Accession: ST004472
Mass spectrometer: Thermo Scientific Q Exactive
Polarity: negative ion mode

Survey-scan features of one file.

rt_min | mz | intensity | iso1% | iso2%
14.30 | 140.910 | 2.0e5 | - | -
14.30 | 400.071 | 1.3e5 | - | -
14.33 | 294.984 | 9.5e5 | - | -
14.33 | 82.003 | 6.7e5 | - | -
14.33 | 273.001 | 5.6e5 | - | -
14.33 | 376.986 | 5.1e5 | - | -
14.33 | 262.980 | 4.3e5 | - | -
14.33 | 283.028 | 4.0e5 | - | -
14.33 | 775.066 | 3.2e5 | - | -
14.33 | 396.909 | 2.7e5 | - | -
14.33 | 381.938 | 2.2e5 | - | -
14.33 | 480.968 | 2.2e5 | - | -
14.33 | 261.109 | 1.8e5 | - | -
14.35 | 96.999 | 7.5e5 | - | -
14.35 | 521.024 | 6.9e5 | - | -
14.35 | 366.965 | 6.1e5 | - | -
14.35 | 201.025 | 5.1e5 | - | -
14.35 | 655.020 | 5.0e5 | - | -
14.35 | 626.041 | 4.0e5 | - | -
14.35 | 179.050 | 3.4e5 | - | -
14.35 | 293.486 | 3.4e5 | - | -
14.35 | 585.040 | 3.3e5 | - | -
14.35 | 316.561 | 3.3e5 | - | -
14.35 | 340.916 | 3.3e5 | - | -
14.35 | 154.928 | 3.0e5 | - | -
14.35 | 458.000 | 3.0e5 | - | -
14.35 | 693.065 | 3.0e5 | - | -
14.35 | 438.478 | 2.3e5 | - | -
14.35 | 365.031 | 1.4e5 | - | -
14.37 | 238.910 | 7.3e5 | - | -
14.37 | 263.475 | 7.1e5 | - | -
14.37 | 532.016 | 6.2e5 | - | -
14.37 | 573.017 | 5.9e5 | - | -
14.37 | 198.918 | 5.9e5 | - | -
14.37 | 509.448 | 5.8e5 | - | -
14.37 | 520.481 | 5.7e5 | - | -
14.37 | 220.900 | 5.3e5 | - | -
14.37 | 544.038 | 5.3e5 | - | -
14.37 | 550.450 | 5.2e5 | - | -
14.37 | 562.027 | 5.2e5 | - | -
